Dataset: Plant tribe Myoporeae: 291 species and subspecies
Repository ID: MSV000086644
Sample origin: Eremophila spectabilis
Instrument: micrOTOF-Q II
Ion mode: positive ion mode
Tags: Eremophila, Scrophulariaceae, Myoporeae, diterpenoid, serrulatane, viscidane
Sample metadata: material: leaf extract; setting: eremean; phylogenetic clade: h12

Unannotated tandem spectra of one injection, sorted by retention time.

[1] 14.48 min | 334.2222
mass/charge rel_int
135.081     308
175.114     409
187.148     250
199.145     161
215.138     165
225.126     407
227.138     141
227.176     135
229.186     135
239.141     232
241.156     433
243.141     158
253.191     128
271.204     515
281.187     477
299.201     999
300.207     171
317.212     174

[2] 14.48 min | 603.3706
mass/charge rel_int
139.077     85
173.127     55
187.146     76
198.838     57
205.159     150
223.152     82
233.153     999
234.155     134
235.179     73
251.161     319
257.179     88
281.115     59
299.202     307
300.197     89
317.210     311
318.207     148
331.197     63
333.200     60

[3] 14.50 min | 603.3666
mass/charge rel_int
139.074     100
187.152     71
203.146     79
203.196     97
205.157     167
206.166     87
233.152     999
234.154     119
235.166     103
251.161     151
253.197     80
281.189     121
289.204     72
299.196     380
300.234     86
315.188     78
317.212     452
318.207     162

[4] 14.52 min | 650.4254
mass/charge rel_int
197.008     39
227.113     43
238.187     42
265.140     41
281.186     109
299.194     289
299.298     55
300.216     45
317.213     999
318.216     317
318.310     49
319.222     47
334.236     758
335.238     296
336.238     51
341.226     51
381.165     40
391.243     45

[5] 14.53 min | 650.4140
mass/charge rel_int
139.076     58
207.148     55
234.186     42
248.192     40
299.195     201
301.098     65
315.185     45
317.065     60
317.208     999
318.217     205
319.206     58
331.208     42
333.258     40
334.235     813
334.343     40
335.236     275
335.350     43
520.883     42

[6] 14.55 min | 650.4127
mass/charge rel_int
157.116     44
205.185     57
219.175     61
237.138     45
283.166     66
289.212     49
289.245     43
299.200     212
300.214     49
315.173     46
317.065     49
317.207     999
318.221     213
334.236     888
335.242     229
336.230     47
349.185     48

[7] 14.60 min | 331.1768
mass/charge rel_int
95.086      126
135.080     181
171.081     289
173.097     321
185.093     343
187.144     197
189.091     122
191.105     159
199.112     999
200.114     159
201.128     288
215.141     126
225.129     267
239.143     205
241.159     131
281.180     184
299.203     309
313.173     187

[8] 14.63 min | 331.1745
mass/charge rel_int
95.087      206
109.102     155
135.080     201
139.075     165
171.079     250
173.096     692
185.094     320
199.112     999
200.119     164
201.131     358
213.154     165
225.126     415
227.141     282
239.143     578
241.162     171
269.190     174
271.202     128
287.194     149

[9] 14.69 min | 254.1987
mass/charge rel_int
69.070      85
81.069      238
83.085      90
91.054      115
93.068      239
95.087      160
105.072     145
109.102     103
119.086     168
121.098     182
123.080     999
133.101     121
135.119     121
137.095     120
145.100     141
149.129     108
159.115     149
161.131     174

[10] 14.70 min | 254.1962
mass/charge rel_int
81.069      198
85.062      108
93.070      161
95.085      354
105.069     113
107.085     156
109.101     171
119.089     125
121.100     126
123.080     999
125.093     73
133.102     143
145.100     95
149.137     76
156.106     71
159.119     177
161.129     85
175.146     110

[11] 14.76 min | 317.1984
mass/charge rel_int
81.070      202
95.082      180
105.067     280
119.086     717
143.084     191
145.100     517
157.101     999
169.101     381
171.116     286
185.133     346
187.147     247
197.124     194
207.116     186
211.149     241
223.144     425
225.168     234
253.192     174
271.204     175

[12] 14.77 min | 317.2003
mass/charge rel_int
115.039     166
119.085     457
131.083     156
139.075     189
142.078     160
145.101     302
157.101     999
159.113     259
169.099     251
171.118     157
183.114     154
187.150     230
209.132     183
211.146     223
223.147     387
225.164     243
253.191     155
263.180     153

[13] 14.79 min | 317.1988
mass/charge rel_int
69.035      113
97.100      123
105.073     140
119.085     391
139.074     220
143.085     215
145.099     237
157.102     999
158.106     180
159.114     131
169.103     175
171.115     188
187.149     257
197.137     157
209.128     147
211.145     168
223.150     329
263.180     142

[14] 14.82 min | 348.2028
mass/charge rel_int
95.084      181
123.082     102
139.073     169
171.080     201
173.096     247
175.107     105
185.094     285
189.090     282
199.110     999
200.114     196
217.123     156
225.127     306
237.126     210
239.143     182
267.169     110
277.159     256
295.170     293
313.180     280

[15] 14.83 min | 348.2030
mass/charge rel_int
87.042      103
95.086      261
141.089     128
151.076     127
171.080     150
173.093     204
185.094     164
189.093     198
199.111     999
200.116     262
201.126     181
225.127     259
237.127     234
239.140     116
267.172     100
277.152     351
295.166     235
313.178     183

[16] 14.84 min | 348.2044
mass/charge rel_int
95.085      195
139.076     117
141.093     113
151.077     121
171.079     241
173.098     194
185.094     230
189.091     217
199.112     999
200.117     184
201.125     141
225.127     361
237.128     188
239.140     146
267.176     160
277.155     270
295.168     281
313.177     165

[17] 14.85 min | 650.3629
mass/charge rel_int
139.072     132
161.130     80
203.141     73
205.161     134
231.130     59
233.154     63
283.158     77
289.216     111
290.212     70
299.200     315
300.200     86
317.206     999
318.213     182
333.210     66
334.202     78
335.223     391
336.223     92
617.321     74

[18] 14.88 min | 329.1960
mass/charge rel_int
95.085      221
143.082     181
171.082     321
173.096     265
184.088     100
185.095     291
186.105     101
189.090     132
199.111     999
201.129     225
215.109     93
225.126     292
237.128     127
239.143     380
255.138     144
267.173     122
277.157     198
313.180     195

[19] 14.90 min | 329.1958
mass/charge rel_int
95.085      188
141.087     140
143.083     151
171.079     468
173.093     266
185.094     315
189.093     240
199.111     999
201.132     365
213.126     131
225.130     494
227.149     173
237.123     207
239.144     493
269.185     175
277.162     153
297.188     124
313.179     194

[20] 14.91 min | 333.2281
mass/charge rel_int
81.069      415
95.087      311
105.070     232
119.087     315
133.100     204
139.075     563
145.100     284
147.119     196
159.117     677
189.165     999
195.117     252
199.109     268
209.132     902
210.136     310
223.149     698
227.174     248
265.193     361
283.205     308

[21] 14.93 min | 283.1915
mass/charge rel_int
157.098     122
169.100     184
171.118     93
179.084     152
181.100     100
183.113     116
194.110     94
195.121     212
196.117     129
199.148     84
209.133     999
210.137     325
211.146     134
213.165     126
223.146     768
224.148     164
225.166     94
265.197     188

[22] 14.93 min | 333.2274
mass/charge rel_int
81.070      472
119.085     297
121.101     353
133.101     184
139.075     300
145.102     194
159.117     945
160.119     174
189.164     999
195.116     191
209.131     862
210.139     232
213.166     173
223.149     683
225.163     207
227.177     187
265.196     375
283.205     244

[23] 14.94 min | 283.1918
mass/charge rel_int
157.099     97
169.102     177
171.116     79
181.099     135
183.118     125
185.129     68
194.109     91
195.116     280
197.132     75
199.151     80
209.132     999
210.137     354
211.145     113
213.167     215
223.148     895
224.153     151
225.164     143
265.196     146

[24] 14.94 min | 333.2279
mass/charge rel_int
81.071      286
119.085     263
121.101     287
133.101     164
139.076     325
145.100     205
159.117     817
187.146     130
189.163     999
190.167     135
195.117     207
209.132     774
210.136     245
223.148     602
225.163     138
227.178     186
265.194     392
283.205     288

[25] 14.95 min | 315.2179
mass/charge rel_int
93.070      342
105.070     243
119.086     427
121.101     774
133.100     323
145.100     459
157.102     351
159.118     999
171.118     404
173.132     301
199.146     238
209.131     638
213.164     274
223.147     629
225.164     421
227.178     854
255.210     217
265.196     346

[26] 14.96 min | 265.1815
mass/charge rel_int
155.082     129
156.092     61
168.092     55
169.109     93
180.092     78
181.101     110
193.103     94
194.105     174
195.115     476
197.133     67
208.120     108
208.154     54
209.132     841
210.135     396
211.143     82
223.149     999
224.151     302
250.176     82

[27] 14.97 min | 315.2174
mass/charge rel_int
81.071      233
93.069      207
119.085     370
121.101     675
145.102     404
147.119     281
157.102     279
159.116     999
171.116     338
173.130     346
199.144     240
209.131     587
213.164     264
223.147     491
225.165     340
227.178     819
255.209     279
265.194     253

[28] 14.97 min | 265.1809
mass/charge rel_int
69.069      62
155.083     88
167.083     61
169.099     156
171.117     71
179.087     100
181.102     181
183.111     71
193.103     61
194.105     152
195.116     447
196.118     72
208.124     87
209.132     650
210.138     279
211.145     83
223.147     999
224.151     161

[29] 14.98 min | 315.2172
mass/charge rel_int
105.071     228
119.085     403
121.101     676
133.101     301
145.101     467
147.116     289
157.101     279
159.116     999
171.116     221
173.132     307
209.132     623
213.165     313
223.149     498
225.162     323
227.179     980
228.180     233
255.208     303
265.194     244

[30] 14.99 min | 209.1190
mass/charge rel_int
91.055      27
165.074     56
166.078     40
167.086     51
169.102     110
178.080     35
179.085     999
180.088     218
181.098     122
193.102     105
194.109     355
195.113     107
